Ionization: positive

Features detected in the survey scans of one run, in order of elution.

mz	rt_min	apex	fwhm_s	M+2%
476.422	16.11	1.6e1	6	-
102.096	16.11	1.2e1	4	-
482.468	16.12	3.9e1	5	-
651.666	16.12	3.7e1	4	-
572.524	16.12	3.7e1	6	-
511.509	16.12	3.3e1	8	-
103.956	16.12	3.3e1	11	-
541.553	16.12	3.1e1	6	-
675.652	16.12	3.1e1	4	-
516.461	16.12	1.8e1	5	-
695.736	16.12	1.6e1	3	-
567.566	16.13	6.6e1	18	-
610.618	16.13	6.3e1	11	-
591.563	16.13	5.2e1	9	-
338.345	16.13	3.9e1	6	-
113.963	16.13	2.8e1	7	-
677.676	16.13	2.5e1	6	-
243.887	16.13	1.7e1	5	-
646.619	16.13	7.0e1	9	-
546.501	16.13	6.4e1	26	-
532.489	16.13	3.5e1	6	-
397.287	16.13	3.2e1	5	-
497.475	16.13	2.5e1	5	-
549.519	16.14	4.4e1	14	-
551.539	16.14	4.3e1	3	-
513.513	16.14	2.5e1	5	-
712.675	16.14	2.4e1	6	-
468.455	16.14	2.1e1	2	-
574.534	16.15	6.4e1	8	-
532.479	16.15	4.9e1	9	-
652.665	16.15	4.7e1	22	-
589.560	16.15	3.9e1	8	-
265.967	16.15	3.8e1	7	-
399.304	16.15	2.5e1	9	-
657.610	16.15	1.9e1	3	-
100.014	16.15	1.8e1	5	-
577.554	16.16	5.5e1	6	-
520.487	16.16	5.3e1	4	-
569.575	16.16	5.0e1	16	-
572.513	16.16	4.4e1	8	-
556.564	16.16	4.3e1	5	-
645.599	16.16	3.3e1	4	-
643.595	16.16	2.8e1	6	-
601.549	16.16	2.7e1	6	-
443.326	16.16	2.1e1	2	-
422.361	16.16	1.6e1	5	-
688.665	16.17	4.5e1	12	-
537.516	16.17	4.4e1	6	-
589.543	16.17	4.2e1	6	-
598.633	16.17	3.5e1	6	-
143.959	16.18	6.3e1	6	-
660.640	16.18	6.0e1	18	-
676.682	16.18	5.1e1	7	-
621.610	16.18	5.0e1	7	-
633.623	16.18	4.7e1	5	-
600.553	16.18	4.4e1	12	-
611.627	16.18	4.2e1	10	-
678.690	16.18	4.0e1	9	-
523.503	16.18	3.4e1	8	-
715.694	16.18	1.3e1	6	-
607.594	16.19	5.5e1	9	-
666.684	16.19	4.7e1	16	-
186.145	16.19	2.0e1	7	-
721.747	16.19	1.6e1	4	-
631.595	16.19	3.4e1	3	-
704.699	16.19	3.0e1	12	-
559.501	16.19	2.2e1	4	-
452.425	16.19	2.1e1	8	-
421.339	16.19	1.6e1	7	-
304.891	16.19	1.6e1	5	-
450.400	16.19	1.3e1	8	-
637.633	16.20	4.0e1	5	-
661.659	16.20	3.9e1	4	-
687.657	16.20	2.5e1	6	-
624.643	16.21	6.5e1	11	-
574.530	16.21	6.2e1	15	-
638.646	16.21	5.9e1	4	-
581.580	16.21	5.6e1	7	-
642.587	16.21	4.9e1	10	-
570.607	16.21	3.0e1	4	-
466.429	16.21	2.4e1	4	-
507.474	16.21	2.2e1	4	-
504.459	16.21	2.1e1	8	-
113.966	16.21	2.0e1	10	-
579.564	16.22	5.6e1	8	-
644.615	16.22	5.6e1	8	-
633.616	16.22	4.2e1	4	-
682.624	16.22	2.4e1	4	-
136.021	16.22	2.0e1	13	-
145.955	16.22	1.8e1	4	-
630.601	16.23	6.9e1	11	-
593.581	16.23	6.7e1	11	-
591.568	16.23	5.8e1	8	-
532.483	16.23	4.3e1	13	-
544.489	16.23	2.5e1	6	-
694.719	16.23	2.5e1	5	-
653.668	16.23	2.4e1	4	-
217.104	16.23	1.5e1	7	-
553.548	16.24	5.5e1	22	-
628.581	16.24	5.2e1	7	-
663.661	16.24	3.6e1	9	-
103.958	16.24	2.8e1	6	-
615.561	16.24	2.8e1	8	-
705.696	16.24	1.6e1	5	-
100.009	16.24	1.3e1	13	-
707.730	16.24	1.3e1	2	-
636.644	16.24	6.5e1	4	-
583.600	16.24	5.1e1	17	-
603.569	16.24	4.3e1	12	-
422.349	16.24	2.1e1	3	-
679.672	16.24	2.1e1	7	-
650.652	16.25	6.7e1	27	-
143.962	16.25	4.9e1	2	-
658.633	16.25	4.8e1	7	-
558.500	16.25	4.1e1	3	-
129.989	16.25	2.4e1	13	-
105.958	16.25	1.4e1	7	-
488.409	16.25	1.4e1	5	-
496.487	16.26	5.6e1	15	-
619.595	16.26	5.4e1	12	-
265.963	16.26	5.1e1	3	-
676.673	16.26	4.7e1	6	-
601.557	16.26	3.4e1	5	-
706.712	16.26	2.7e1	5	-
486.504	16.26	2.3e1	14	-
634.874	16.26	2.2e1	6	-
644.605	16.27	6.0e1	11	-
631.603	16.27	3.9e1	5	-
670.626	16.27	3.2e1	5	-
338.343	16.27	3.0e1	7	-
528.543	16.27	3.0e1	3	-
626.563	16.27	2.9e1	4	-
383.301	16.27	2.3e1	4	-
726.680	16.27	2.0e1	6	-
571.516	16.27	1.6e1	4	-
520.488	16.28	5.3e1	6	-
577.541	16.28	5.1e1	4	-
563.530	16.28	4.2e1	17	-
661.644	16.28	3.6e1	5	-
633.146	16.28	3.6e1	2	-
586.522	16.28	3.3e1	6	-
673.655	16.28	2.7e1	8	-
684.640	16.28	2.7e1	7	-
511.512	16.28	2.6e1	7	-
521.500	16.28	2.4e1	6	-
369.298	16.28	1.7e1	5	-
140.995	16.29	3.7e1	10	-
527.541	16.29	2.9e1	9	-
639.645	16.29	2.6e1	4	-
610.619	16.30	7.0e1	3	-
510.499	16.30	6.4e1	18	-
565.549	16.30	5.4e1	17	-
661.635	16.30	3.6e1	5	-
559.483	16.30	3.4e1	4	-
513.532	16.30	2.4e1	5	-
595.593	16.30	6.1e1	11	-
628.565	16.30	4.1e1	6	-
645.609	16.30	3.7e1	9	-
698.672	16.30	3.3e1	4	-
530.469	16.30	2.7e1	4	-
468.451	16.30	2.5e1	20	-
509.488	16.30	2.1e1	3	-
499.509	16.30	1.6e1	5	-
539.532	16.31	4.2e1	18	-
688.668	16.31	3.7e1	5	-
692.707	16.31	2.8e1	6	-
526.536	16.32	6.2e1	6	-
560.512	16.32	5.5e1	5	-
674.661	16.32	4.9e1	3	-
482.462	16.32	3.5e1	6	-
549.524	16.32	3.3e1	3	-
690.691	16.33	4.3e1	10	-
586.534	16.33	4.2e1	7	-
665.667	16.33	3.6e1	6	-
265.962	16.33	3.4e1	3	-
570.487	16.33	2.5e1	7	-
478.435	16.33	2.2e1	3	-
664.662	16.34	4.4e1	3	-
656.615	16.34	3.6e1	7	-
113.013	16.34	1.7e1	9	-
149.935	16.34	1.6e1	2	-
421.336	16.34	1.4e1	5	-
658.622	16.35	5.9e1	24	-
572.519	16.35	3.9e1	5	-
313.236	16.35	1.7e1	5	-
427.281	16.35	1.6e1	4	-
469.936	16.35	1.4e1	5	-
567.575	16.35	5.0e1	4	-
338.348	16.35	3.6e1	4	-
629.577	16.35	2.4e1	6	-
147.936	16.35	1.8e1	4	-
474.314	16.35	1.7e1	4	-
534.504	16.36	5.7e1	6	-
577.548	16.36	4.6e1	5	-
143.962	16.36	4.3e1	3	-
686.644	16.36	4.2e1	12	-
362.926	16.36	3.2e1	4	-
680.705	16.36	2.6e1	6	-
671.627	16.36	2.2e1	6	-
662.650	16.37	6.1e1	17	-
676.680	16.37	5.2e1	10	-
539.545	16.37	3.6e1	4	-
480.458	16.37	3.2e1	5	-
675.662	16.37	2.4e1	13	-
186.982	16.37	2.3e1	4	-
607.596	16.38	6.3e1	13	-
638.653	16.38	5.5e1	8	-
441.340	16.38	4.8e1	5	-
570.590	16.38	3.9e1	4	-
603.572	16.38	3.8e1	4	-
103.957	16.38	3.6e1	14	-
657.612	16.38	2.8e1	6	-
521.481	16.38	2.6e1	6	-
471.333	16.38	2.4e1	3	-
691.681	16.38	2.2e1	7	-
770.826	16.38	1.8e1	5	-
481.439	16.38	1.2e1	7	-
660.641	16.39	5.5e1	9	-
633.607	16.39	4.8e1	3	-
628.582	16.39	4.4e1	10	-
575.534	16.39	4.4e1	9	-
494.468	16.39	3.8e1	10	-
555.577	16.39	3.6e1	5	-
544.484	16.39	2.8e1	6	-
561.528	16.39	2.6e1	8	-
545.480	16.39	2.3e1	3	-
499.504	16.39	2.0e1	3	-
102.091	16.39	1.6e1	4	-
520.490	16.40	4.7e1	2	-
399.303	16.40	3.0e1	9	-
514.543	16.40	2.7e1	4	-
689.666	16.40	2.5e1	4	-
543.451	16.40	1.3e1	4	-
581.584	16.41	6.2e1	12	-
644.613	16.41	6.0e1	4	-
593.582	16.41	5.7e1	12	-
508.482	16.41	4.6e1	13	-
651.656	16.41	4.0e1	13	-
600.550	16.41	3.9e1	6	-
182.973	16.41	3.8e1	8	-
541.549	16.41	3.4e1	3	-
673.644	16.41	2.6e1	4	-
679.699	16.41	1.9e1	4	-
507.465	16.41	1.8e1	7	-
522.500	16.41	6.4e1	6	-
621.606	16.41	6.1e1	10	-
583.592	16.41	3.9e1	4	-
670.622	16.41	2.9e1	3	-
511.498	16.41	2.6e1	5	-
102.084	16.41	2.0e1	5	-
397.292	16.41	1.8e1	10	-
616.585	16.42	6.5e1	11	-
621.617	16.42	5.1e1	7	-
508.491	16.42	4.4e1	5	-
556.566	16.42	4.2e1	6	-
688.656	16.42	4.1e1	3	-
837.594	16.42	3.6e1	3	-
506.463	16.42	3.3e1	4	-
704.703	16.42	2.6e1	7	-
557.580	16.42	2.3e1	6	-
698.645	16.42	2.0e1	5	-
357.254	16.42	1.6e1	5	-
456.453	16.42	1.3e1	4	-
605.586	16.43	5.1e1	5	-
525.513	16.43	3.5e1	5	-
535.500	16.43	3.5e1	9	-
700.660	16.43	3.1e1	3	-
611.620	16.43	3.0e1	6	-
694.704	16.43	2.2e1	6	-
567.565	16.44	5.5e1	9	-
570.598	16.44	3.2e1	4	-
518.467	16.44	2.8e1	9	-
570.477	16.44	2.6e1	4	-
313.237	16.44	2.0e1	4	-
470.467	16.44	1.8e1	4	-
624.637	16.45	6.7e1	5	-
602.568	16.45	6.6e1	9	-
793.558	16.45	4.5e1	4	-
584.592	16.45	2.7e1	3	-
643.598	16.45	2.1e1	7	-
430.913	16.46	5.4e1	18	-
362.932	16.46	3.7e1	9	-
338.343	16.46	3.1e1	6	-
100.507	16.46	2.5e1	6	-
490.440	16.46	2.3e1	6	-
513.513	16.46	2.3e1	6	-
714.678	16.46	2.1e1	3	-
170.099	16.46	1.8e1	20	-
616.577	16.46	6.5e1	7	-
146.982	16.46	6.0e1	41	-
496.483	16.46	4.8e1	6	-
600.556	16.46	3.9e1	7	-
631.583	16.46	3.5e1	7	-
690.675	16.46	3.5e1	4	-
651.668	16.46	2.8e1	4	-
504.456	16.46	2.8e1	14	-
682.647	16.46	2.5e1	5	-
545.486	16.46	1.8e1	4	-
454.434	16.46	1.4e1	4	-
610.629	16.47	6.7e1	7	-
644.619	16.47	5.6e1	5	-
609.613	16.47	4.9e1	20	-
572.522	16.47	3.5e1	11	-
558.500	16.47	3.2e1	5	-
547.495	16.47	2.5e1	5	-
147.933	16.47	2.1e1	8	-
145.955	16.47	1.9e1	8	-
430.920	16.48	5.6e1	5	-
586.526	16.48	3.9e1	21	-
692.685	16.48	3.2e1	7	-
536.518	16.49	6.9e1	7	-
512.509	16.49	4.7e1	4	-
642.605	16.49	3.6e1	3	-
129.987	16.49	2.6e1	7	-
602.554	16.50	5.9e1	5	-
265.965	16.50	5.3e1	7	-
674.654	16.50	4.5e1	5	-
546.505	16.50	4.3e1	5	-
749.535	16.50	4.2e1	4	-
597.608	16.50	3.4e1	14	-
625.630	16.50	3.4e1	6	-
556.578	16.50	3.4e1	5	-
434.363	16.50	3.2e1	3	-
645.605	16.50	3.2e1	11	-
659.626	16.50	3.1e1	5	-
640.569	16.50	3.0e1	9	-
661.647	16.50	2.9e1	3	-
511.504	16.50	2.7e1	5	-
566.884	16.50	2.7e1	5	-
639.660	16.50	2.6e1	5	-
509.488	16.50	2.3e1	8	-
579.557	16.51	5.4e1	15	-
539.545	16.51	4.7e1	4	-
672.639	16.51	4.4e1	15	-
591.572	16.51	4.1e1	3	-
631.596	16.51	3.6e1	9	-
637.633	16.51	3.5e1	9	-
649.644	16.51	3.4e1	7	-
441.339	16.51	3.0e1	3	-
704.691	16.51	2.6e1	4	-
666.585	16.51	2.4e1	4	-
671.624	16.51	1.7e1	7	-
624.646	16.52	6.4e1	6	-
678.681	16.52	4.4e1	10	-
583.602	16.52	3.8e1	10	-
523.508	16.52	3.0e1	8	-
498.906	16.52	3.0e1	6	-
544.488	16.52	2.5e1	6	-
689.684	16.52	2.5e1	6	-
696.657	16.52	2.5e1	7	-
500.521	16.52	2.5e1	8	-
691.698	16.52	1.8e1	4	-
483.464	16.52	1.7e1	4	-
756.718	16.52	1.5e1	3	-
577.543	16.52	4.5e1	12	-
705.510	16.52	3.4e1	5	-
647.634	16.52	3.0e1	4	-
469.915	16.52	2.6e1	6	-
679.707	16.52	2.2e1	5	-
638.640	16.53	5.4e1	6	-
542.555	16.53	3.8e1	4	-
556.476	16.53	1.5e1	6	-
610.622	16.54	6.7e1	13	-
588.544	16.54	5.5e1	4	-
577.543	16.54	4.5e1	12	-
534.499	16.54	4.5e1	3	-
563.535	16.54	3.8e1	7	-
513.527	16.54	2.3e1	7	-
326.878	16.54	2.0e1	4	-
630.601	16.55	5.9e1	10	-
690.686	16.55	4.7e1	8	-
635.629	16.55	4.4e1	9	-
535.506	16.55	2.6e1	3	-
665.682	16.55	2.6e1	7	-
111.519	16.55	1.4e1	6	-
698.658	16.56	2.7e1	14	-
625.645	16.56	2.5e1	5	-
102.087	16.56	2.4e1	6	-
170.099	16.56	1.8e1	20	-
607.607	16.57	5.1e1	5	-
611.178	16.57	5.0e1	5	-
676.665	16.57	4.4e1	7	-
651.655	16.57	3.2e1	7	-
555.561	16.57	3.2e1	4	-
527.531	16.57	2.4e1	11	-
685.440	16.57	2.2e1	5	-
149.933	16.57	1.8e1	5	-
105.955	16.57	1.3e1	9	-
522.496	16.57	5.7e1	15	-
362.926	16.57	4.9e1	7	-
642.594	16.57	3.8e1	6	-
734.776	16.57	2.2e1	5	-
705.705	16.57	2.2e1	12	-
100.509	16.57	1.5e1	8	-
626.188	16.57	1.5e1	7	-
499.491	16.57	1.5e1	4	-
562.527	16.58	6.9e1	9	-
614.558	16.58	4.6e1	3	-
443.341	16.58	3.2e1	4	-
684.641	16.58	2.7e1	13	-
